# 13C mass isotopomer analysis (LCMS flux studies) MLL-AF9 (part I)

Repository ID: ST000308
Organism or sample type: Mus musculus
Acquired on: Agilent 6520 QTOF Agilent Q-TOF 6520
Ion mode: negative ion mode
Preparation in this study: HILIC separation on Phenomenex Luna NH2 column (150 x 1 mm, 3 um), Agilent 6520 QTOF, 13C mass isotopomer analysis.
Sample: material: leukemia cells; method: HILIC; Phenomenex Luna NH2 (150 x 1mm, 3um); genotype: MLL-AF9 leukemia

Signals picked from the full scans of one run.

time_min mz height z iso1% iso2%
2.59 798.532 1.5e3 - - -
2.61 323.190 4.9e3 1 19 -
2.61 504.273 3.1e3 1 30 -
2.61 796.530 3.1e3 - - -
2.61 411.241 2.1e3 - - -
2.61 469.283 2.0e3 - - -
2.61 860.594 1.6e3 - - -
2.61 485.282 1.3e3 - - -
2.63 250.146 3.0e3 - - -
2.63 708.480 2.6e3 - - -
2.63 368.239 2.1e3 - - -
2.63 833.518 2.0e3 - - -
2.64 769.549 1.2e3 - - -
2.66 247.045 3.8e3 - - -
2.66 815.492 3.5e3 1 66 -
2.66 784.521 2.7e3 1 66 88
2.68 657.570 2.7e3 - - -
2.69 810.536 4.5e3 1 62 -
2.69 710.459 3.5e3 1 48 57
2.69 420.090 2.9e3 - - -
2.69 809.536 2.2e3 - - -
2.69 837.545 2.1e3 1 67 -
2.69 734.502 1.7e3 1 50 -
2.69 782.538 1.4e3 - - -
2.71 417.209 5.8e3 1 24 -
2.71 445.128 1.9e3 - - -
2.71 443.237 1.7e3 - - -
2.71 832.559 1.6e3 - - -
2.71 397.155 1.4e3 - - -
2.71 479.307 1.3e3 - - -
2.73 583.268 2.5e3 1 47 28
2.74 765.472 5.3e3 - - -
2.74 509.217 2.8e3 - - -
2.74 812.536 2.2e3 1 63 -
2.74 729.558 2.1e3 - - -
2.74 130.992 1.4e3 - - -
2.74 403.195 1.3e3 - - -
2.76 766.493 2.6e3 - - -
2.76 836.570 2.2e3 - - -
2.76 528.307 2.0e3 - - -
2.76 383.140 1.9e3 - - -
2.76 756.505 1.6e3 1 65 -
2.76 251.131 1.5e3 - - -
2.76 470.328 1.4e3 - - -
2.78 569.252 4.4e3 - - -
2.78 736.472 4.4e3 1 52 -
2.78 472.344 2.8e3 - - -
2.78 526.291 2.7e3 1 37 -
2.78 570.257 2.7e3 1 49 25
2.78 787.520 2.3e3 - - -
2.78 446.337 1.4e3 - - -
2.78 473.366 1.4e3 - - -
2.78 326.036 1.3e3 - - -
2.79 406.261 5.0e3 1 31 -
2.79 302.065 4.2e3 - - -
2.79 741.471 1.5e3 - - -
2.81 768.513 3.7e3 - - -
2.81 822.584 3.7e3 1 55 -
2.81 303.231 3.6e3 - - -
2.81 762.492 2.0e3 - - -
2.81 369.125 1.7e3 - - -
2.81 761.511 1.5e3 - - -
2.81 345.092 1.5e3 - - -
2.81 809.551 1.4e3 - - -
2.83 556.239 3.8e3 1 49 59
2.83 520.256 2.7e3 - - -
2.83 321.173 2.3e3 - - -
2.83 738.475 2.2e3 - - -
2.83 590.448 1.8e3 - - -
2.84 390.268 4.9e3 - - -
2.84 465.160 4.7e3 - - -
2.84 504.308 4.3e3 1 43 -
2.84 536.246 2.4e3 - - -
2.84 285.049 1.8e3 - - -
2.84 602.441 1.6e3 - - -
2.84 829.286 1.5e3 - - -
2.84 754.533 1.4e3 - - -
2.84 534.236 1.4e3 - - -
2.84 559.251 1.2e3 - - -
2.86 391.283 2.9e3 - - -
2.86 760.511 2.1e3 - - -
2.86 304.063 2.0e3 - - -
2.86 473.377 1.7e3 - - -
2.86 937.567 1.4e3 1 48 -
2.86 860.609 1.4e3 - - -
2.88 873.574 4.8e3 1 42 -
2.88 506.324 2.9e3 1 33 -
2.88 899.590 2.3e3 1 58 -
2.88 805.510 2.2e3 - - -
2.88 474.364 2.2e3 - - -
2.88 941.598 1.7e3 1 51 -
2.88 691.454 1.6e3 - - -
2.88 913.568 1.4e3 - - -
2.88 388.252 1.4e3 - - -
2.88 291.198 1.4e3 - - -
2.88 491.332 1.4e3 - - -
2.89 901.604 4.2e3 1 51 31
2.89 516.342 3.1e3 1 37 -
2.89 915.585 2.9e3 - - -
2.89 943.614 2.7e3 1 60 -
2.89 246.071 2.6e3 - - -
2.89 959.610 1.9e3 1 62 -
2.89 419.259 1.9e3 - - -
2.89 835.608 1.7e3 - - -
2.89 239.237 1.6e3 - - -
2.89 323.168 1.6e3 - - -
2.89 368.248 1.4e3 - - -
2.89 766.526 1.3e3 - - -
2.89 542.227 1.3e3 - - -
2.91 889.570 4.1e3 1 47 32
2.91 455.284 2.3e3 - - -
2.91 955.577 1.4e3 - - -
2.91 931.598 1.4e3 - - -
2.91 957.592 1.3e3 1 65 -
2.93 510.234 4.7e3 1 28 46
2.93 490.331 4.3e3 - - -
2.93 534.354 2.9e3 - - -
2.93 140.012 2.5e3 - - -
2.93 939.582 1.8e3 1 66 -
2.93 905.570 1.4e3 - - -
2.94 223.100 2.4e3 - - -
2.94 456.292 1.4e3 - - -
2.96 540.264 4.6e3 - - -
2.96 522.275 4.0e3 - - -
2.96 574.450 2.3e3 1 41 -
2.96 378.231 1.9e3 - - -
2.96 277.179 1.8e3 - - -
2.96 509.335 1.5e3 - - -
2.98 554.241 3.2e3 - - -
2.98 284.049 2.1e3 - - -
2.99 247.046 4.1e3 - - -
2.99 619.470 2.6e3 - - -
2.99 327.034 1.8e3 - - -
2.99 807.574 1.5e3 - - -
2.99 442.311 1.5e3 - - -
2.99 708.495 1.3e3 - - -
3.01 618.475 5.0e3 - - -
3.01 508.337 3.6e3 - - -
3.01 424.247 2.8e3 - - -
3.01 443.316 1.3e3 - - -
3.03 564.347 1.7e3 - - -
3.03 357.293 1.7e3 - - -
3.03 359.290 1.6e3 - - -
3.03 405.272 1.4e3 - - -
3.03 396.281 1.4e3 - - -
3.04 249.150 4.9e3 - - -
3.04 365.237 2.4e3 - - -
3.04 384.261 2.0e3 - - -
3.04 731.503 1.6e3 1 53 -
3.04 563.376 1.4e3 - - -
3.04 564.355 1.4e3 - - -
3.06 535.340 3.5e3 - - -
3.06 404.240 1.5e3 - - -
3.08 358.242 5.3e3 - - -
3.08 368.256 3.2e3 - - -
3.08 391.285 2.6e3 - - -
3.08 379.320 2.5e3 1 27 -
3.08 499.362 2.4e3 1 38 -
3.08 730.514 1.9e3 - - -
3.08 757.507 1.8e3 - - -
3.08 281.135 1.5e3 - - -
3.08 763.506 1.5e3 - - -
3.08 364.211 1.4e3 - - -
3.09 406.254 5.0e3 1 35 44
3.09 808.542 2.1e3 - - -
3.09 521.323 1.9e3 - - -
3.09 537.340 1.6e3 - - -
3.09 372.266 1.6e3 - - -
3.09 507.317 1.5e3 - - -
3.09 351.288 1.4e3 - - -
3.09 485.342 1.4e3 - - -
3.11 195.068 4.4e3 - - -
3.11 381.335 2.3e3 - - -
3.11 638.208 1.9e3 1 42 -
3.11 425.328 1.4e3 - - -
3.11 523.317 1.3e3 - - -
3.13 335.294 3.9e3 1 26 -
3.13 245.061 2.5e3 - - -
3.13 711.504 2.4e3 - - -
3.13 588.466 2.3e3 1 49 -
3.13 327.030 2.1e3 - - -
3.14 325.283 5.1e3 - - -
3.14 443.325 4.6e3 - - -
3.14 518.358 3.0e3 1 40 -
3.14 353.311 2.6e3 - - -
3.14 756.518 1.6e3 - - -
3.14 523.324 1.3e3 - - -
3.16 342.246 2.5e3 - - -
3.16 398.306 2.2e3 - - -
3.16 339.320 2.1e3 - - -
3.16 445.333 1.8e3 - - -
3.16 762.497 1.7e3 - - -
3.16 295.262 1.7e3 - - -
3.16 466.158 1.7e3 - - -
3.16 792.562 1.7e3 - - -
3.16 343.244 1.6e3 - - -
3.18 339.208 4.0e3 1 30 -
3.18 297.275 3.9e3 - - -
3.18 544.374 3.5e3 1 33 -
3.18 381.340 2.6e3 - - -
3.18 834.597 2.4e3 - - -
3.18 786.527 1.9e3 - - -
3.18 377.243 1.8e3 - - -
3.18 326.282 1.3e3 - - -
3.19 337.309 3.2e3 - - -
3.19 744.520 2.2e3 - - -
3.19 733.554 1.5e3 - - -
3.19 444.325 1.5e3 - - -
3.19 457.319 1.5e3 - - -
3.19 791.568 1.4e3 - - -
3.19 424.790 1.2e3 - - -
3.21 319.238 5.7e3 1 24 44
3.21 397.300 3.3e3 - - -
3.21 341.214 2.5e3 - - -
3.21 317.224 2.0e3 - - -
3.21 367.353 2.0e3 - - -
3.21 812.523 1.9e3 1 63 -
3.21 410.273 1.7e3 - - -
3.21 215.031 1.7e3 - - -
3.21 409.363 1.6e3 - - -
3.21 692.458 1.3e3 - - -
3.23 512.334 4.4e3 1 39 -
3.23 709.504 4.1e3 1 57 -
3.23 409.270 3.2e3 - - -
3.23 365.256 2.6e3 - - -
3.23 271.228 2.6e3 - - -
3.23 703.537 1.5e3 - - -
3.23 674.504 1.4e3 - - -
3.23 411.269 1.3e3 - - -
3.24 689.427 3.5e3 1 56 -
3.24 402.327 3.5e3 - - -
3.24 493.332 2.9e3 - - -
3.24 301.217 2.1e3 - - -
3.24 395.094 1.2e3 - - -
3.26 465.163 5.3e3 - - -
3.26 495.347 4.3e3 - - -
3.26 691.451 2.6e3 - - -
3.26 181.055 2.1e3 - - -
3.26 791.557 1.7e3 - - -
3.26 836.582 1.7e3 - - -
3.26 491.321 1.4e3 - - -
3.28 259.245 5.0e3 - - -
3.28 383.350 4.2e3 1 34 -
3.28 258.920 2.1e3 - - -
3.28 754.538 1.7e3 - - -
3.28 665.441 1.4e3 - - -
3.28 245.050 1.3e3 - - -
3.28 569.367 1.3e3 - - -
3.29 351.220 5.8e3 1 26 -
3.29 743.506 4.9e3 1 53 -
3.29 261.252 3.8e3 - - -
3.29 661.399 2.8e3 1 47 -
3.29 419.327 2.3e3 - - -
3.29 172.957 2.2e3 - - -
3.29 494.349 2.0e3 - - -
3.29 778.557 1.8e3 - - -
3.29 345.261 1.7e3 - - -
3.29 777.557 1.5e3 - - -
3.29 277.215 1.4e3 - - -
3.29 809.533 1.3e3 - - -
3.31 267.233 3.1e3 - - -
3.31 465.307 2.4e3 - - -
3.31 263.258 2.3e3 - - -
3.31 386.271 1.7e3 - - -
3.31 807.555 1.5e3 - - -
3.31 393.051 1.4e3 - - -
3.31 388.829 1.3e3 - - -
3.31 758.515 1.3e3 - - -
3.33 121.029 2.6e3 - - -
3.33 367.347 1.5e3 - - -
3.33 479.286 1.4e3 - - -
3.34 427.323 3.3e3 1 38 -
3.34 279.158 3.2e3 - - -
3.34 490.320 3.1e3 - - -
3.34 260.250 1.9e3 - - -
3.36 735.522 5.1e3 - - -
3.36 403.312 3.5e3 - - -
3.36 740.506 1.4e3 - - -
3.36 783.533 1.3e3 - - -
3.38 473.382 5.8e3 - - -
3.38 239.128 2.7e3 - - -
3.38 134.047 2.7e3 - - -
3.38 759.547 2.1e3 - - -
3.38 792.558 1.9e3 - - -
3.39 441.274 2.0e3 - - -
3.39 790.571 2.0e3 - - -
3.39 477.255 1.6e3 - - -
3.39 130.992 1.3e3 - - -
3.41 167.037 2.5e3 - - -
3.41 243.073 1.6e3 - - -
3.41 698.503 1.6e3 - - -
3.41 411.379 1.3e3 - - -
3.41 658.421 1.3e3 - - -
3.41 816.560 1.2e3 - - -
3.43 557.285 3.3e3 - - -
3.43 474.384 1.8e3 - - -
3.43 535.306 1.8e3 - - -
3.43 533.289 1.5e3 - - -
3.43 890.534 1.4e3 - - -
3.43 730.539 1.3e3 - - -
3.44 242.077 5.8e3 - - -
3.44 846.636 5.3e3 1 74 -
3.44 845.631 4.4e3 - - -
3.44 447.338 2.5e3 - - -
3.44 834.611 2.2e3 1 70 -
3.44 779.534 2.2e3 - - -
3.44 733.540 2.0e3 - - -
3.44 445.352 1.8e3 - - -
3.44 494.357 1.4e3 - - -
3.44 260.068 1.3e3 - - -
3.46 447.134 2.4e3 - - -
3.46 391.355 2.2e3 1 30 -
3.46 849.650 2.2e3 - - -
3.46 447.335 2.1e3 - - -
3.46 813.526 1.3e3 - - -
3.48 517.149 1.4e3 - - -
3.49 258.062 3.4e3 - - -
3.49 531.274 3.4e3 1 37 -
3.49 888.546 2.7e3 - - -
3.49 449.222 2.3e3 1 36 -
3.49 297.241 1.8e3 - - -
3.49 218.042 1.8e3 - - -
3.49 199.133 1.4e3 - - -
3.51 657.575 3.8e3 - - -
3.51 759.535 3.1e3 1 57 -
3.51 789.512 2.0e3 - - -
3.51 733.525 1.9e3 - - -
3.51 732.517 1.5e3 - - -
3.51 445.349 1.4e3 - - -
3.51 839.537 1.3e3 - - -
3.53 215.032 2.5e3 - - -
3.53 413.247 2.2e3 1 31 -
3.53 660.552 1.8e3 - - -
3.53 697.174 1.4e3 - - -
3.54 847.631 4.0e3 - - -
3.54 193.054 2.5e3 - - -
3.54 849.637 1.7e3 1 64 -
3.54 785.532 1.5e3 - - -
3.54 610.416 1.4e3 - - -
3.56 485.279 4.2e3 - - -
3.56 768.547 3.2e3 - - -
3.56 319.228 2.2e3 - - -
3.56 662.487 1.8e3 - - -
3.56 487.286 1.5e3 - - -
3.56 815.529 1.5e3 - - -
3.56 829.285 1.4e3 1 71 -
3.58 812.536 1.9e3 1 59 -
3.58 703.541 1.6e3 - - -
3.59 245.042 2.6e3 - - -
3.59 368.245 1.8e3 - - -
3.61 713.474 6.1e3 - - -
3.61 715.476 3.0e3 - - -
3.61 369.241 1.8e3 - - -
3.61 677.546 1.8e3 - - -
3.61 713.188 1.5e3 - - -
3.63 469.294 1.7e3 - - -
3.63 355.203 1.4e3 - - -
3.64 666.593 1.5e3 - - -
3.66 825.570 2.9e3 - - -
3.66 481.259 2.7e3 - - -
3.66 383.291 2.0e3 - - -
3.66 716.493 1.6e3 - - -
3.66 744.527 1.3e3 - - -
3.68 741.491 3.0e3 - - -
3.68 789.521 3.0e3 - - -
3.68 688.494 1.9e3 - - -
3.68 687.608 1.5e3 - - -
3.68 241.208 1.5e3 - - -
3.68 261.057 1.3e3 - - -
3.69 172.957 1.7e3 - - -
3.69 724.509 1.6e3 - - -
3.71 762.525 5.7e3 1 48 -
3.71 693.471 5.1e3 1 46 34
3.71 463.351 2.7e3 - - -
3.71 792.548 1.5e3 - - -
3.73 864.537 5.2e3 - - -
3.73 776.547 2.7e3 - - -
3.73 758.529 2.4e3 - - -
3.73 295.225 2.3e3 - - -
3.74 788.523 5.3e3 - - -
3.74 327.031 2.4e3 - - -
3.74 275.054 2.2e3 - - -
3.74 535.355 1.3e3 - - -
3.76 806.554 3.3e3 1 56 45
3.78 889.554 1.6e3 - - -
3.78 323.071 1.3e3 - - -
3.79 838.548 2.2e3 - - -
3.79 899.527 1.3e3 - - -
3.81 309.172 3.6e3 - - -
3.81 865.537 3.5e3 1 86 -
3.81 336.085 1.5e3 - - -
3.81 395.093 1.4e3 - - -
3.83 814.523 4.4e3 - - -
3.84 780.529 3.7e3 1 53 -
3.84 467.168 2.4e3 - - -
3.84 445.131 2.2e3 - - -
3.84 396.277 1.7e3 - - -
3.86 789.530 2.7e3 - - -
3.86 321.075 2.2e3 - - -
3.86 807.548 1.7e3 - - -
